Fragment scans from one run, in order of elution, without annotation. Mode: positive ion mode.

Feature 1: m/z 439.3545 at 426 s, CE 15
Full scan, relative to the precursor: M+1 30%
65.039   72, 105.071   62, 115.051   60, 133.104   143, 156.036   59, 201.161   59, 203.175   122, 203.180   105, 221.042   69, 221.052   112, 236.072   174, 236.077   135, 241.044   117, 249.080   62, 250.080   58, 251.081   63, 264.106   999, 265.104   108, 265.109   107, 265.162   63, 266.108   96, 372.189   109

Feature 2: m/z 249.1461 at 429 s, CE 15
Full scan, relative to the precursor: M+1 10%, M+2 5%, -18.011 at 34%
54.014   492, 57.054   477, 64.010   449, 65.046   377, 69.042   374, 70.941   657, 74.006   775, 74.106   442, 75.880   398, 77.920   463, 78.060   463, 79.027   439, 88.970   433, 95.093   999, 99.997   542, 113.931   374, 128.063   758, 141.004   604, 170.114   489, 182.211   448, 227.797   699, 242.234   430

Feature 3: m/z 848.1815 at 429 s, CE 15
120.083   681, 129.100   482, 136.076   824, 169.853   937, 262.709   640, 289.736   543, 329.155   526, 476.087   482, 556.359   473, 579.366   570, 587.966   824, 665.033   570, 679.858   543, 686.551   561, 691.345   704, 728.379   666, 743.680   999, 761.177   832, 764.082   640, 808.677   552, 819.885   613, 829.310   657

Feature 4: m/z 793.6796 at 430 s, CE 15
184.075   753, 257.104   864, 367.118   640, 376.089   561, 418.211   707, 431.672   550, 453.340   595, 468.509   797, 483.522   618, 501.737   999, 605.261   584, 610.477   685, 618.197   595, 646.370   539, 658.648   674, 660.288   584, 703.895   629, 710.600   741, 740.691   685, 786.360   943, 786.686   842, 790.914   618

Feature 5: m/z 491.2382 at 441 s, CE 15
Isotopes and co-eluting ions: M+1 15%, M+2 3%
52.020   446, 58.908   438, 63.926   458, 70.884   486, 73.048   999, 81.038   454, 82.048   517, 83.020   529, 87.936   498, 109.127   517, 117.135   478, 126.970   498, 128.903   442, 128.973   533, 131.823   588, 144.966   458, 146.130   462, 162.911   438, 191.902   442, 225.141   450, 225.812   470, 336.233   687

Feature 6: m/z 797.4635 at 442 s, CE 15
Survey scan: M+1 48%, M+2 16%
88.037   595, 129.102   685, 161.135   537, 175.148   550, 177.165   999, 179.177   483, 264.272   629, 366.910   505, 411.370   685, 423.357   539, 424.357   449, 442.375   595, 496.744   651, 499.307   584, 581.317   517, 596.741   539, 599.395   573, 626.933   505, 636.249   629, 747.338   696, 767.451   561, 787.347   449

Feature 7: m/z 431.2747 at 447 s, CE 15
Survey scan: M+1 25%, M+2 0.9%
105.067   31, 107.018   28, 159.080   43, 169.898   28, 187.082   30, 233.175   26, 241.147   36, 253.050   28, 263.185   33, 271.068   39, 286.135   29, 304.130   27, 316.826   47, 321.079   56, 329.110   42, 339.967   39, 358.828   86, 375.397   27, 380.161   70, 398.245   47, 404.211   33, 431.273   999

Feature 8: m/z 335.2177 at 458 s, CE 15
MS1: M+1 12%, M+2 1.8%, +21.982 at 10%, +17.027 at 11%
50.922   240, 58.025   292, 64.023   370, 65.932   269, 67.906   464, 69.899   263, 70.964   256, 83.048   376, 98.083   337, 102.028   240, 107.076   814, 120.837   282, 139.961   243, 149.860   443, 149.914   558, 155.980   230, 159.837   305, 166.993   274, 217.186   355, 319.008   240, 321.698   368, 335.217   999

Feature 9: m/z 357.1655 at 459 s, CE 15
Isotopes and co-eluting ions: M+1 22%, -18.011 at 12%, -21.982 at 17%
105.072   237, 113.008   210, 147.080   188, 147.883   700, 163.099   160, 175.151   359, 177.124   204, 181.064   254, 187.038   188, 187.113   221, 187.912   171, 191.070   204, 205.079   193, 223.076   265, 229.052   248, 240.246   287, 251.134   182, 278.332   480, 296.131   248, 329.171   999, 330.176   248, 357.161   199

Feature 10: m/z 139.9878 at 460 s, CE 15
57.936   294, 98.962   901, 98.984   999, 114.041   823, 123.042   313

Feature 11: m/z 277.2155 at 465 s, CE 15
81.032   302, 91.052   114, 124.002   200, 128.949   139, 131.089   118, 143.013   232, 181.075   175, 182.093   118, 183.030   163, 189.070   171, 190.066   188, 201.045   999, 201.053   216, 208.113   159, 211.085   216, 214.122   212, 219.146   322, 220.081   146, 246.096   216, 248.110   148, 252.086   298, 263.240   228

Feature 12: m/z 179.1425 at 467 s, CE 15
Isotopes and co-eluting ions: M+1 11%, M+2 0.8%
57.934   453, 84.084   234, 91.056   451, 98.962   281, 100.955   390, 109.065   480, 109.998   359, 122.019   219, 122.071   999, 124.052   312, 139.986   230, 148.075   359, 173.983   234, 179.142   397

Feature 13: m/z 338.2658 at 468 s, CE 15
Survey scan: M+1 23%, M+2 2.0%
89.037   274, 98.973   268, 121.101   758, 133.844   306, 141.001   306, 141.979   288, 165.129   353, 169.037   274, 178.981   370, 183.133   354, 187.150   258, 212.105   370, 237.127   435, 257.035   677, 264.166   290, 278.176   500, 298.112   274, 305.799   999, 305.836   290, 322.924   370, 324.171   564, 338.270   306

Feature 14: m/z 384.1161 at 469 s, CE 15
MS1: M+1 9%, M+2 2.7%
101.042   717, 111.082   739, 129.071   782, 131.069   586, 145.100   586, 163.001   673, 173.134   956, 177.022   608, 182.111   999, 187.002   652, 187.971   586, 206.110   630, 207.099   956, 211.146   673, 226.982   891, 257.132   760, 264.719   804, 275.120   652, 290.009   695, 315.089   630, 325.106   912, 327.154   695

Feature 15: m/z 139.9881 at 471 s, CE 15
97.890   689, 98.095   482, 116.972   620, 125.906   999

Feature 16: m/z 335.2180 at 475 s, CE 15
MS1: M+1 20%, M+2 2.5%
51.011   429, 51.968   723, 52.903   784, 60.047   987, 61.072   435, 63.887   429, 67.088   539, 70.904   441, 71.968   938, 73.001   564, 73.035   588, 76.000   441, 77.873   588, 80.083   711, 85.064   656, 94.940   662, 95.953   417, 103.125   999, 189.102   576, 191.859   631, 322.715   411, 323.992   478

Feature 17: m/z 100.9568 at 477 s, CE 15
70.268   150, 89.989   999

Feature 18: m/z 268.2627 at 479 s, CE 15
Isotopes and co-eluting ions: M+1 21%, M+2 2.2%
51.987   954, 61.969   450, 61.992   400, 63.003   471, 79.913   367, 80.966   726, 86.932   392, 96.016   355, 97.917   339, 110.969   999, 114.007   277, 118.870   281, 122.043   322, 142.989   330, 151.824   277, 154.890   285, 186.187   500, 187.231   367, 229.033   314, 254.002   293, 265.274   272, 268.260   545

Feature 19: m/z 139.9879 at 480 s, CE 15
98.961   999, 100.955   212, 115.056   537, 125.050   737, 128.061   300

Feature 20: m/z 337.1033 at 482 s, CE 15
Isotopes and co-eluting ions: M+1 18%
53.893   554, 65.032   494, 68.974   605, 71.078   529, 73.059   495, 75.913   453, 111.085   999, 115.126   420, 118.073   428, 131.832   571, 136.848   428, 160.980   747, 207.037   479, 218.105   713, 220.756   344, 228.078   395, 266.828   369, 275.147   361, 296.983   361, 301.028   420, 308.033   462, 311.325   596

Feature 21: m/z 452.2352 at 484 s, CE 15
94.079   692, 104.106   497, 115.963   522, 162.973   874, 168.101   749, 180.080   624, 228.067   475, 229.032   874, 232.951   924, 235.170   749, 247.101   999, 263.110   874, 265.076   649, 309.042   749, 312.187   974, 335.153   549, 350.135   949, 356.973   724, 373.187   849, 435.326   924, 437.197   899, 452.235   926

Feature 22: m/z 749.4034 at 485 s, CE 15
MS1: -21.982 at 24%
129.070   311, 170.093   999, 186.076   333, 264.266   935, 288.116   440, 360.170   526, 419.200   322, 422.185   311, 512.134   344, 519.325   398, 525.321   301, 558.685   365, 592.500   387, 599.625   301, 606.768   763, 614.245   290, 617.317   301, 631.932   365, 704.995   462, 732.795   516, 734.411   311, 749.408   290

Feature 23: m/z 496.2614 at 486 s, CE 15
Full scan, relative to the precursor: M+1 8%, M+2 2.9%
119.089   395, 121.079   416, 125.002   458, 145.089   666, 211.074   541, 242.835   458, 247.192   895, 267.064   458, 298.145   500, 340.865   895, 344.147   812, 353.150   562, 353.168   395, 357.141   395, 390.978   645, 394.728   395, 399.243   458, 455.215   541, 455.239   999, 479.307   437, 482.984   479, 488.278   458

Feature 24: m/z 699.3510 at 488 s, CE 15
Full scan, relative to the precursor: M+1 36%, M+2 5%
133.099   97, 153.056   126, 169.975   102, 264.977   129, 279.083   108, 336.061   94, 411.394   196, 443.294   159, 479.802   100, 508.269   124, 524.286   108, 524.335   172, 537.304   328, 538.306   164, 561.207   92, 603.441   100, 630.917   102, 632.076   148, 664.014   105, 665.522   110, 669.727   105, 699.347   999

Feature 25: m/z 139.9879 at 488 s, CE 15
59.930   870, 98.960   577, 116.058   845, 137.831   999

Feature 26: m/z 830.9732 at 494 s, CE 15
115.088   437, 167.071   479, 172.113   333, 198.945   375, 208.003   572, 242.116   333, 361.032   859, 361.043   558, 361.084   312, 425.408   312, 481.247   323, 565.304   323, 580.108   333, 585.870   332, 648.606   354, 696.468   354, 731.340   364, 766.524   416, 792.020   343, 810.978   999, 822.978   437, 823.970   406

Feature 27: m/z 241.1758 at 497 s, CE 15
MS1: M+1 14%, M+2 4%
122.993   424, 124.125   303, 129.069   500, 141.069   242, 145.099   318, 147.958   227, 159.093   333, 162.097   454, 166.072   303, 168.091   315, 176.934   348, 194.103   299, 200.205   999, 210.107   348, 226.087   772, 228.044   439, 241.172   380

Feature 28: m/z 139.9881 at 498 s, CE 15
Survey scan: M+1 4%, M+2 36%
98.964   795, 100.958   542, 110.023   654, 127.056   485, 138.048   999

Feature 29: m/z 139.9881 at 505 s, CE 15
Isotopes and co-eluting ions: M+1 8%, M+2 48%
66.266   655, 76.619   705, 78.422   516, 82.909   999, 98.960   685, 100.956   655, 134.194   551, 138.479   620

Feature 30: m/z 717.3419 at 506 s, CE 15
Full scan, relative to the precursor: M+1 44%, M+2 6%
104.108   569, 122.035   761, 192.074   508, 255.171   777, 301.290   508, 321.198   508, 333.156   523, 376.279   666, 393.319   555, 394.230   634, 394.746   523, 407.080   555, 424.183   523, 451.971   650, 506.231   999, 526.258   650, 527.601   539, 600.444   808, 613.853   491, 627.890   508, 675.311   618, 675.479   523

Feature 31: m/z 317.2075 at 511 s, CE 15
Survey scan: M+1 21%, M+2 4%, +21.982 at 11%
54.986   730, 83.985   999, 109.956   473, 111.974   892, 119.951   462, 123.029   494, 136.990   483, 182.213   483, 185.922   440, 196.789   526, 214.175   559, 231.881   505, 238.980   462, 244.209   451, 245.191   462, 247.170   623, 248.893   698, 274.234   601, 293.780   462, 299.679   462, 306.031   591, 317.207   746

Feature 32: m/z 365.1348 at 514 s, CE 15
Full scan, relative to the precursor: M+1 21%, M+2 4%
77.042   30, 85.047   30, 145.102   30, 148.969   32, 150.102   18, 165.090   28, 166.091   14, 170.996   17, 195.137   19, 200.090   21, 204.063   17, 229.856   26, 235.175   18, 238.251   27, 244.102   44, 280.058   18, 285.231   60, 285.957   27, 319.263   18, 325.219   27, 347.255   32, 365.134   999

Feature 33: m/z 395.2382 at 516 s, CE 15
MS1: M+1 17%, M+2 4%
53.987   446, 76.899   834, 82.099   429, 91.054   413, 112.070   388, 115.035   636, 117.899   462, 139.130   462, 140.901   883, 193.202   413, 199.125   999, 208.255   380, 225.079   371, 234.135   388, 271.263   454, 274.200   396, 280.277   446, 303.224   611, 331.728   438, 349.229   694, 353.314   396, 395.238   761

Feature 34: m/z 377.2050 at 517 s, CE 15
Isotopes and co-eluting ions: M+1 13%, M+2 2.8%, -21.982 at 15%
121.027   383, 127.003   260, 132.956   370, 145.103   287, 155.029   438, 163.149   301, 174.993   712, 186.012   356, 188.068   479, 201.124   561, 202.082   342, 220.987   301, 245.135   383, 261.151   602, 261.772   424, 266.995   329, 267.210   452, 277.112   999, 294.136   301, 304.004   301, 321.135   479, 323.163   397

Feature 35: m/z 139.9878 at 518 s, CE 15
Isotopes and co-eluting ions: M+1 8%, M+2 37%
98.983   999, 99.956   416, 100.957   500, 110.863   389, 117.057   833

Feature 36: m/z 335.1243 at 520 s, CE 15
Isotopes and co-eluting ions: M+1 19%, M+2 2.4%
72.969   176, 77.037   194, 91.053   159, 133.101   176, 145.062   229, 150.105   165, 157.960   98, 163.896   376, 176.063   106, 177.161   140, 203.908   100, 207.069   170, 216.017   129, 226.051   153, 227.075   106, 236.815   170, 256.995   112, 286.990   259, 295.893   153, 299.203   123, 319.858   153, 335.123   999

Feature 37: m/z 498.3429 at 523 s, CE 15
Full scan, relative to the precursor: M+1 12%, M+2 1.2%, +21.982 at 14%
80.974   264, 105.069   999, 146.107   291, 186.081   375, 190.050   777, 192.147   361, 198.965   430, 212.143   333, 216.146   402, 231.752   264, 235.061   430, 251.143   361, 256.102   347, 275.022   513, 278.885   555, 296.811   319, 366.900   278, 395.178   319, 405.372   305, 417.208   541, 419.137   319, 430.259   305

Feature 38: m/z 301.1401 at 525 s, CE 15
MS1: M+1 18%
53.991   213, 110.113   250, 111.147   285, 117.096   297, 124.877   265, 152.128   265, 164.147   208, 174.064   307, 198.839   224, 207.911   354, 224.271   286, 234.978   229, 242.184   265, 245.080   312, 251.850   260, 264.060   265, 266.916   307, 276.020   453, 286.124   213, 290.876   276, 296.191   270, 301.139   999

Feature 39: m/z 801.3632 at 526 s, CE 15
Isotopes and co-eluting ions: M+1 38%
127.001   27, 138.984   26, 192.992   30, 203.018   193, 203.183   29, 241.033   46, 361.038   564, 362.039   69, 379.045   55, 446.265   37, 460.329   43, 485.262   54, 507.141   47, 529.772   41, 538.826   26, 617.246   40, 629.067   26, 639.333   33, 644.281   27, 681.365   29, 760.373   35, 801.364   999

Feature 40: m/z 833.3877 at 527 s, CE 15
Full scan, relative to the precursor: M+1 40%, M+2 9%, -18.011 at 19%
116.130   45, 203.015   175, 219.784   50, 241.037   100, 285.810   42, 303.024   44, 339.152   56, 341.198   44, 359.020   41, 361.037   999, 361.068   40, 363.039   53, 365.211   39, 379.046   50, 406.218   44, 523.017   39, 524.894   42, 709.128   53, 747.734   55, 778.491   41, 807.058   42, 833.383   976

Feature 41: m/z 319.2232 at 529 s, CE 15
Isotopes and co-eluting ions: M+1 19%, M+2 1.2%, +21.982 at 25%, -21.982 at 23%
55.056   95, 67.053   102, 93.072   210, 101.905   999, 102.995   133, 115.051   149, 116.923   79, 158.108   88, 163.146   99, 170.094   92, 190.066   111, 216.138   118, 218.847   92, 218.961   141, 219.126   107, 222.830   175, 239.976   88, 247.813   149, 265.889   103, 278.099   183, 283.168   84, 301.851   92

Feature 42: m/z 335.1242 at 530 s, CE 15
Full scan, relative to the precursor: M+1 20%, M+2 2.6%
91.054   509, 106.067   823, 106.081   783, 107.048   411, 112.113   588, 116.046   470, 118.075   666, 119.050   764, 140.147   392, 142.978   465, 152.948   372, 186.094   607, 192.102   999, 209.057   725, 213.112   881, 216.147   411, 220.036   509, 274.168   470, 277.133   392, 281.073   392, 317.075   920, 335.123   764

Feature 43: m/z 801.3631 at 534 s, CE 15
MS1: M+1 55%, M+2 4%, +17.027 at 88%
99.003   55, 126.998   38, 141.015   61, 146.988   44, 184.075   58, 184.816   46, 203.016   119, 204.019   43, 206.201   40, 216.067   38, 217.033   68, 361.037   909, 362.046   35, 444.462   71, 481.197   41, 648.309   40, 661.365   44, 670.963   45, 687.255   37, 726.688   37, 749.430   52, 801.360   999

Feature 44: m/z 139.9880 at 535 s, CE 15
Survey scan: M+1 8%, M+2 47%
100.957   999

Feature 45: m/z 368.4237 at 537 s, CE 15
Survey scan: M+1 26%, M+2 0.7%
56.029   19, 102.006   15, 105.095   44, 105.968   14, 116.859   14, 165.069   24, 199.100   16, 215.194   17, 215.790   15, 215.988   15, 229.098   14, 247.798   14, 250.908   16, 259.056   18, 283.981   16, 292.715   19, 324.802   19, 327.083   35, 338.749   17, 338.796   16, 341.881   17, 368.423   999

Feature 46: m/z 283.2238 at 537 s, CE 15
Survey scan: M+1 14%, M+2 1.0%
51.055   233, 98.094   293, 99.062   405, 116.060   294, 121.103   314, 127.052   314, 134.098   233, 135.101   344, 137.884   273, 150.097   223, 165.072   233, 173.134   223, 174.860   253, 175.867   354, 176.046   192, 176.858   375, 179.084   233, 185.935   415, 198.867   192, 225.054   192, 243.867   880, 283.223   999

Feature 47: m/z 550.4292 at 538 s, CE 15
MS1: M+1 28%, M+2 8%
59.031   290, 119.016   280, 121.016   723, 122.013   286, 149.045   390, 153.004   298, 160.054   627, 163.024   280, 165.040   383, 177.074   767, 187.060   420, 215.090   637, 233.102   286, 353.287   682, 371.297   360, 373.292   396, 382.313   602, 400.326   298, 418.334   877, 420.333   350, 429.362   294, 550.431   999

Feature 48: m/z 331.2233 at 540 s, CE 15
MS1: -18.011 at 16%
86.016   187, 105.911   145, 112.990   134, 123.147   155, 125.002   129, 147.833   158, 151.006   131, 156.981   145, 162.838   148, 177.903   145, 185.065   135, 189.921   138, 215.964   148, 232.087   177, 248.745   232, 255.221   167, 269.787   155, 297.916   206, 306.900   148, 319.780   174, 331.222   999, 331.227   424

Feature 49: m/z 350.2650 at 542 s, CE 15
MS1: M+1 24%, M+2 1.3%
87.061   518, 112.087   333, 158.096   375, 162.883   339, 165.069   571, 171.121   268, 173.124   410, 182.003   482, 201.089   428, 204.060   999, 204.811   321, 225.128   268, 231.124   910, 253.076   464, 259.278   339, 272.174   589, 295.149   339, 304.258   749

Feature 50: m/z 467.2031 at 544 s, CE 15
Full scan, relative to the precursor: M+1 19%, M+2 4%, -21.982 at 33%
171.137   74, 195.067   74, 198.967   101, 209.856   57, 242.951   124, 242.958   159, 254.193   70, 275.136   49, 282.106   97, 311.087   385, 312.091   109, 320.252   87, 332.116   55, 355.066   131, 355.082   404, 355.091   100, 356.079   137, 357.079   62, 379.132   61, 391.231   53, 459.401   89, 467.202   999

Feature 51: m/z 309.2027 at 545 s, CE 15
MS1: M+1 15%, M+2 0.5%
63.021   303, 73.047   303, 76.912   277, 122.128   392, 124.159   291, 150.935   278, 180.102   512, 187.075   525, 194.009   311, 194.774   278, 201.024   367, 225.124   386, 231.942   303, 242.144   310, 243.245   443, 252.277   278, 271.839   367, 285.102   531, 290.996   322, 299.702   329, 306.299   285, 309.202   999

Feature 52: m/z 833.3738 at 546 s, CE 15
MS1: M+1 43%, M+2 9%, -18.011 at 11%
124.940   49, 184.073   147, 203.017   190, 218.991   67, 257.002   77, 351.140   43, 361.027   91, 361.039   255, 362.041   122, 377.010   378, 378.017   62, 378.849   49, 470.306   44, 575.502   55, 579.175   62, 611.368   41, 618.603   49, 650.862   40, 693.347   48, 763.653   50, 768.048   42, 833.373   999

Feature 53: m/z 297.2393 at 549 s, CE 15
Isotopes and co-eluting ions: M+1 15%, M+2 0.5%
56.969   626, 65.023   516, 77.034   626, 80.046   626, 82.039   637, 130.904   507, 144.049   516, 159.118   878, 166.799   593, 167.800   527, 192.067   483, 192.099   439, 204.197   615, 208.214   439, 210.991   450, 222.922   746, 227.975   560, 229.192   714, 237.080   450, 257.893   527, 273.143   999, 297.242   944

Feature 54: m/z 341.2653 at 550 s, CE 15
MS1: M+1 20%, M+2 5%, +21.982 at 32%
109.063   48, 156.040   32, 158.963   48, 171.970   31, 173.076   72, 173.111   48, 177.114   54, 180.895   33, 188.115   39, 201.052   30, 213.141   44, 215.084   33, 215.983   59, 240.232   42, 241.104   37, 257.114   33, 301.146   33, 304.216   77, 309.119   38, 309.224   33, 324.237   42, 341.268   999

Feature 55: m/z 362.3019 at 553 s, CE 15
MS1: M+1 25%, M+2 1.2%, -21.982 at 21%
75.949   30, 84.872   29, 85.066   29, 130.030   61, 160.996   40, 174.221   87, 182.964   167, 185.043   54, 187.961   29, 203.055   68, 220.231   31, 224.007   37, 226.021   120, 242.951   32, 250.058   35, 279.054   42, 279.063   72, 293.077   39, 294.077   30, 340.082   31, 345.806   35, 362.301   999

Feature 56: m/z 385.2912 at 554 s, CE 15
97.936   7, 139.075   5, 151.130   11, 163.010   6, 182.073   6, 205.044   7, 205.082   5, 247.095   9, 255.950   6, 277.151   10, 281.009   12, 310.316   5, 313.095   11, 315.955   6, 329.138   9, 330.091   9, 344.215   6, 345.203   7, 363.097   7, 385.291   999

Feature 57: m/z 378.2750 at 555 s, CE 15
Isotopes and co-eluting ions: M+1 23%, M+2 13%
87.055   415, 91.054   719, 105.046   754, 112.989   792, 122.059   358, 129.074   622, 133.063   547, 139.094   415, 155.078   526, 182.014   546, 191.984   754, 204.938   452, 222.140   698, 248.080   356, 262.223   415, 263.139   415, 278.934   999, 281.044   603, 285.111   452, 339.389   528, 349.242   377, 363.316   547

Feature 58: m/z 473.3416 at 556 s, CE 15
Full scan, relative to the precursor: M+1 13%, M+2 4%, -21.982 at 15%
89.988   103, 183.118   184, 219.084   159, 229.065   87, 232.808   81, 236.121   72, 239.039   94, 251.045   153, 261.111   72, 282.188   128, 285.253   69, 298.028   115, 300.073   90, 301.077   103, 360.295   119, 362.164   72, 363.284   103, 425.010   69, 439.834   90, 454.221   122, 460.305   97, 473.343   999

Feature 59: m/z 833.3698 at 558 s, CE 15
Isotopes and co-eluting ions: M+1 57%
180.999   64, 184.070   73, 241.030   68, 321.211   69, 361.036   367, 367.020   66, 371.825   66, 376.996   66, 377.011   346, 503.390   99, 557.345   85, 584.537   99, 655.738   80, 671.383   73, 689.215   88, 689.422   134, 753.041   75, 806.519   66, 806.586   71, 829.872   75, 833.361   666, 833.378   999

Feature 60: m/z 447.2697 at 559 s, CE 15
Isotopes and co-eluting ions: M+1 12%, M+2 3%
74.096   132, 108.053   118, 120.991   225, 130.976   118, 140.079   97, 166.948   261, 173.060   251, 174.954   118, 203.012   113, 213.071   113, 222.146   210, 264.044   102, 266.119   118, 305.083   123, 307.244   184, 312.909   102, 335.149   118, 347.112   195, 430.316   159, 432.159   184, 436.020   133, 447.269   999

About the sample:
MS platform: Waters SYNAPT G2-S
